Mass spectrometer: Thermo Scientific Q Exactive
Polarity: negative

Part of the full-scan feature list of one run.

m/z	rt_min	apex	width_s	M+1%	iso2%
77.015	7.39	2.7e5	53	-	-
359.979	7.39	1.6e5	30	-	-
304.978	7.39	1.6e5	30	-	-
479.991	7.39	1.3e5	27	-	-
595.497	7.39	1.3e5	38	-	-
765.338	7.39	9.9e4	30	-	-
927.008	7.39	8.5e4	29	-	-
587.995	7.39	8.4e4	27	-	-
605.663	7.39	8.1e4	26	-	-
587.329	7.39	7.6e4	24	-	-
193.893	7.39	7.2e4	31	-	-
440.482	7.39	6.3e4	27	-	-
980.012	7.39	6.0e4	20	-	-
600.490	7.39	5.6e4	30	-	-
661.993	7.39	5.5e4	13	-	-
918.508	7.39	4.8e4	24	-	-
198.970	7.39	4.8e4	34	-	-
483.986	7.39	3.7e4	13	-	-
435.489	7.41	3.8e5	29	-	-
445.987	7.41	2.5e5	26	-	-
676.334	7.41	1.0e5	20	-	-
767.335	7.41	1.0e5	9	-	-
657.334	7.41	8.9e4	19	-	-
447.984	7.41	8.1e4	21	-	-
231.953	7.41	7.8e4	34	-	-
197.958	7.41	7.2e4	34	-	-
502.319	7.41	7.1e4	26	-	-
392.985	7.41	6.6e4	19	-	-
555.322	7.41	6.5e4	21	-	-
498.658	7.41	6.2e4	27	-	-
112.914	7.41	5.1e4	26	-	-
870.679	7.41	5.0e4	21	-	-
838.006	7.43	4.2e5	29	56	-
437.487	7.43	3.4e5	29	-	-
274.483	7.43	1.7e5	27	-	-
839.337	7.43	1.6e5	26	-	-
425.657	7.43	1.4e5	27	-	-
678.331	7.43	1.3e5	20	-	-
447.319	7.43	1.3e5	26	-	-
142.918	7.43	1.2e5	31	-	-
329.981	7.43	1.1e5	29	-	-
464.321	7.43	1.0e5	29	-	-
768.000	7.43	9.9e4	26	-	-
732.000	7.43	9.9e4	29	-	-
87.946	7.43	9.6e4	30	-	-
72.923	7.43	9.5e4	31	-	-
545.489	7.43	8.8e4	30	-	-
696.331	7.43	8.8e4	26	-	-
519.321	7.43	8.5e4	29	-	-
732.664	7.43	8.3e4	29	-	-
483.320	7.43	7.5e4	27	-	-
781.009	7.43	7.0e4	27	-	-
621.001	7.43	7.0e4	31	-	-
588.660	7.43	6.8e4	24	-	-
925.677	7.43	6.7e4	36	-	-
430.317	7.43	6.6e4	29	-	-
945.342	7.43	4.9e4	30	-	-
197.884	7.43	4.7e4	31	-	-
442.659	7.43	4.5e4	10	-	-
819.673	7.43	4.3e4	14	-	-
144.914	7.43	4.0e4	27	-	-
836.009	7.46	3.1e5	30	-	-
380.489	7.46	2.0e5	27	-	-
481.323	7.46	1.6e5	27	-	-
658.666	7.46	1.5e5	29	-	-
640.998	7.46	1.5e5	24	-	-
519.986	7.46	1.4e5	30	-	-
730.002	7.46	1.4e5	17	-	-
140.922	7.46	1.3e5	30	-	-
406.991	7.46	1.3e5	27	-	-
70.927	7.46	1.3e5	31	-	-
493.485	7.46	1.2e5	29	-	-
570.993	7.46	1.2e5	31	-	-
802.005	7.46	1.1e5	29	-	-
692.005	7.46	1.1e5	29	-	-
195.888	7.46	9.4e4	30	-	-
554.657	7.46	8.5e4	20	-	-
698.661	7.46	8.5e4	26	-	-
800.673	7.46	8.1e4	27	-	-
571.992	7.46	7.9e4	30	-	-
461.658	7.46	7.2e4	26	-	-
495.662	7.46	7.1e4	23	-	-
112.999	7.46	6.6e4	44	-	-
183.999	7.46	6.6e4	51	-	-
639.001	7.46	4.4e4	21	-	-
247.981	7.46	4.2e4	13	-	-
534.991	7.46	4.2e4	7	-	-
929.671	7.46	4.1e4	9	-	-
488.493	7.48	3.9e5	29	-	-
491.488	7.48	3.7e5	29	-	-
428.320	7.48	2.9e5	27	-	-
466.983	7.48	2.7e5	30	-	-
444.656	7.48	2.6e5	26	-	-
552.659	7.48	2.4e5	27	-	-
496.993	7.48	2.4e5	29	24	-
487.494	7.48	2.3e5	30	-	-
553.325	7.48	2.1e5	29	-	-
277.478	7.48	2.0e5	29	-	-
513.995	7.48	2.0e5	31	-	-
514.994	7.48	1.9e5	30	83	-
